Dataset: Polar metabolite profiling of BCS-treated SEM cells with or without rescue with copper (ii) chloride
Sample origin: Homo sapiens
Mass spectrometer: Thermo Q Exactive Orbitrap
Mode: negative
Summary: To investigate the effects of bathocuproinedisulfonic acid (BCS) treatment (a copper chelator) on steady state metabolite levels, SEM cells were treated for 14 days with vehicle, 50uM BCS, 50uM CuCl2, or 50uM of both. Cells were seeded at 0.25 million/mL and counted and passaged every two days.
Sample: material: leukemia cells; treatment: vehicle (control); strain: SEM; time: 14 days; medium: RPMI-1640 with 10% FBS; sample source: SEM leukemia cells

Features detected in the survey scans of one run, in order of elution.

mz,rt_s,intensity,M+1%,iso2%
145.051,214,2.1e5,-,-
169.008,214,1.8e5,-,-
169.087,214,1.7e5,-,-
527.863,214,1.5e5,-,-
168.966,216,5.6e5,-,-
73.029,216,4.3e5,-,-
221.009,216,3.8e5,-,-
200.002,216,3.7e5,-,-
84.975,216,3.6e5,-,-
150.986,216,3.1e5,-,-
92.998,216,2.7e5,-,-
414.920,216,2.3e5,-,-
191.017,216,2.2e5,-,-
422.686,217,2.1e5,-,-
274.984,217,6.6e5,-,-
366.978,217,6.6e5,-,-
302.966,217,6.2e5,-,-
184.970,217,4.5e5,-,-
91.437,217,3.1e5,-,-
430.930,219,1.8e6,-,-
844.898,219,7.7e5,-,-
106.736,219,6.0e5,-,-
135.056,219,4.1e5,-,-
167.958,219,3.7e5,-,-
284.268,219,3.1e5,-,-
341.957,219,3.0e5,-,-
426.985,220,1.1e6,-,-
190.970,220,7.4e5,-,-
155.963,220,4.9e5,-,-
106.995,220,3.4e5,-,-
92.014,222,7.5e5,-,-
427.172,222,7.3e5,-,-
128.035,222,6.7e5,-,-
139.963,222,6.4e5,-,-
230.947,223,1.8e6,-,-
152.984,223,8.7e5,-,-
231.954,223,4.7e5,-,-
99.009,223,4.6e5,-,-
243.989,223,3.8e5,-,-
108.975,225,6.9e5,-,-
94.996,225,5.7e5,-,-
189.992,225,5.7e5,-,-
153.988,226,9.3e5,-,-
155.963,228,1.0e6,-,-
391.181,228,9.0e5,-,-
214.987,228,8.1e5,-,-
383.950,228,6.7e5,-,-
95.014,228,6.7e5,-,-
144.959,228,6.4e5,-,-
494.890,229,1.4e6,-,-
87.996,229,1.3e6,-,-
88.107,229,6.8e5,-,-
263.972,229,6.8e5,-,-
153.007,230,1.8e6,-,-
120.999,230,8.2e5,-,-
230.004,230,4.1e5,-,-
164.018,232,1.4e6,-,-
416.946,232,1.3e6,-,-
201.021,232,1.1e6,-,-
141.955,232,1.0e6,-,-
286.971,232,8.1e5,-,-
246.986,232,5.3e5,-,-
185.961,233,1.1e6,-,-
260.006,233,9.7e5,-,-
398.805,233,9.5e5,-,-
228.008,233,9.1e5,-,-
212.965,235,1.8e6,-,-
200.956,235,1.1e6,-,-
243.985,235,1.0e6,-,-
208.974,236,9.2e5,-,-
88.107,238,9.0e5,-,-
812.924,239,1.6e6,-,-
395.757,241,8.8e5,-,-
229.954,241,8.7e5,-,-
154.996,244,1.8e6,-,-
229.016,244,1.1e6,-,-
257.937,245,1.4e6,-,-
153.007,245,1.7e6,-,-
94.996,245,1.5e6,-,-
263.972,245,1.1e6,-,-
391.180,248,1.4e6,-,-
307.128,248,1.2e6,-,-
170.991,249,1.7e6,-,-
286.971,249,1.3e6,-,-
243.989,249,1.2e6,-,-
812.923,251,1.8e6,-,-
228.008,251,1.5e6,-,-
398.808,251,1.4e6,-,-
189.979,251,1.3e6,-,-
140.051,251,9.3e5,-,-
275.013,252,1.3e6,-,-
120.999,254,1.7e6,-,-
350.987,255,1.8e6,-,-
262.989,256,2.0e6,-,-
303.959,256,4.5e5,-,-
257.937,258,1.9e6,-,-
94.996,258,1.6e6,-,-
148.994,258,1.4e6,-,-
246.985,260,1.8e6,-,-
88.107,260,1.7e6,-,-
